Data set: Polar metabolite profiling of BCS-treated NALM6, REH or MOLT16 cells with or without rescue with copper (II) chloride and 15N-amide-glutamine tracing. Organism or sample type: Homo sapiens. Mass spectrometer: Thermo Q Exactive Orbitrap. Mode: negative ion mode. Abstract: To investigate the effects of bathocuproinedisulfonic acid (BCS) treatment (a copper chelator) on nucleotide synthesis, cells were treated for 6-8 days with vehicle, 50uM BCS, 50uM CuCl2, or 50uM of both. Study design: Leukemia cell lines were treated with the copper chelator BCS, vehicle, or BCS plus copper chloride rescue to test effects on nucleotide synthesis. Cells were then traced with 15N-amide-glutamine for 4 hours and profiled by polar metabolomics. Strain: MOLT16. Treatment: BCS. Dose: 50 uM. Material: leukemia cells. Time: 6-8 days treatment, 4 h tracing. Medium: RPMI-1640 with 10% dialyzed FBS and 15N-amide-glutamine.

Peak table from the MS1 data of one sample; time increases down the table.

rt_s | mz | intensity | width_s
410 | 271.036 | 1.5e5 | 27
410 | 306.844 | 1.5e5 | 4
411 | 395.180 | 5.8e5 | 4
411 | 137.106 | 2.8e5 | 29
411 | 443.096 | 2.0e5 | 12
413 | 291.975 | 1.4e5 | 8
414 | 584.978 | 5.6e5 | 29
414 | 75.009 | 5.2e5 | 18
414 | 276.073 | 2.4e5 | 4
414 | 230.068 | 1.6e5 | 4
414 | 199.019 | 1.5e5 | 6
416 | 394.758 | 6.3e5 | 9
416 | 834.903 | 4.1e5 | 13
416 | 126.021 | 2.0e5 | 12
416 | 83.025 | 2.0e5 | 19
416 | 140.037 | 1.5e5 | 7
416 | 418.944 | 1.4e5 | 12
417 | 608.975 | 2.5e5 | 15
417 | 277.009 | 1.0e6 | 46
417 | 781.952 | 3.0e5 | 19
417 | 458.904 | 1.5e5 | 29
417 | 141.021 | 1.5e5 | 7
418 | 556.024 | 4.1e5 | 28
419 | 217.021 | 1.5e6 | 41
419 | 538.014 | 3.5e5 | 20
419 | 277.019 | 2.7e5 | 33
419 | 129.057 | 1.6e5 | 25
420 | 316.040 | 4.3e5 | 25
420 | 395.174 | 8.8e5 | 9
420 | 409.044 | 8.8e5 | 3
420 | 187.023 | 5.2e5 | 31
420 | 394.765 | 4.3e5 | 7
420 | 152.987 | 4.0e5 | 12
420 | 153.993 | 4.0e5 | 7
420 | 408.060 | 3.6e5 | 3
420 | 274.057 | 3.5e5 | 3
420 | 390.050 | 3.4e5 | 3
420 | 123.010 | 2.9e5 | 28
420 | 87.997 | 2.6e5 | 4
420 | 304.978 | 2.1e5 | 3
420 | 199.172 | 1.9e5 | 22
420 | 321.001 | 1.9e5 | 3
420 | 207.024 | 1.7e5 | 16
420 | 107.992 | 1.6e5 | 10
420 | 86.025 | 1.6e5 | 18
420 | 568.982 | 1.6e5 | 15
420 | 191.040 | 1.5e5 | 23
420 | 134.048 | 1.4e5 | 9
421 | 147.031 | 2.3e6 | 6
421 | 75.009 | 8.1e5 | 7
421 | 553.006 | 6.4e5 | 19
421 | 395.015 | 1.6e5 | 9
421 | 762.966 | 1.4e5 | 19
423 | 347.026 | 3.1e5 | 17
423 | 99.009 | 1.5e6 | 16
423 | 537.011 | 1.2e6 | 22
423 | 780.949 | 6.3e5 | 22
423 | 428.933 | 1.6e5 | 21
424 | 246.024 | 3.6e5 | 23
424 | 802.931 | 2.5e5 | 9
424 | 261.011 | 2.2e5 | 33
424 | 199.992 | 1.8e5 | 12
424 | 554.009 | 1.8e5 | 13
426 | 577.003 | 1.5e5 | 12
426 | 111.010 | 1.9e6 | 12
426 | 384.976 | 6.1e5 | 11
426 | 748.976 | 1.9e5 | 15
426 | 228.994 | 1.5e5 | 10
427 | 226.997 | 4.2e5 | 10
427 | 434.128 | 1.7e5 | 9
428 | 366.040 | 3.3e5 | 19
429 | 254.016 | 3.5e5 | 10
429 | 364.053 | 1.7e5 | 10
430 | 337.042 | 1.0e6 | 8
430 | 111.022 | 2.1e6 | 7
430 | 116.073 | 1.5e6 | 22
430 | 213.089 | 6.2e5 | 15
430 | 201.027 | 5.5e5 | 15
430 | 141.019 | 2.8e5 | 26
430 | 122.026 | 2.6e5 | 63
430 | 527.026 | 2.1e5 | 11
430 | 307.048 | 1.5e5 | 6
431 | 335.044 | 2.2e5 | 10
432 | 555.021 | 1.9e6 | 28
432 | 323.063 | 1.9e6 | 13
432 | 382.966 | 1.3e6 | 16
432 | 122.087 | 9.2e5 | 22
432 | 728.993 | 5.5e5 | 23
432 | 519.011 | 5.1e5 | 6
432 | 150.069 | 3.2e5 | 13
432 | 782.946 | 2.7e5 | 10
432 | 285.073 | 2.5e5 | 10
432 | 394.758 | 2.3e5 | 9
433 | 550.984 | 5.3e5 | 7
433 | 521.009 | 4.7e5 | 6
433 | 436.046 | 2.4e5 | 9
433 | 639.072 | 2.1e5 | 6
433 | 362.055 | 1.9e5 | 8
433 | 347.037 | 2.0e6 | 8
433 | 390.050 | 8.4e5 | 9
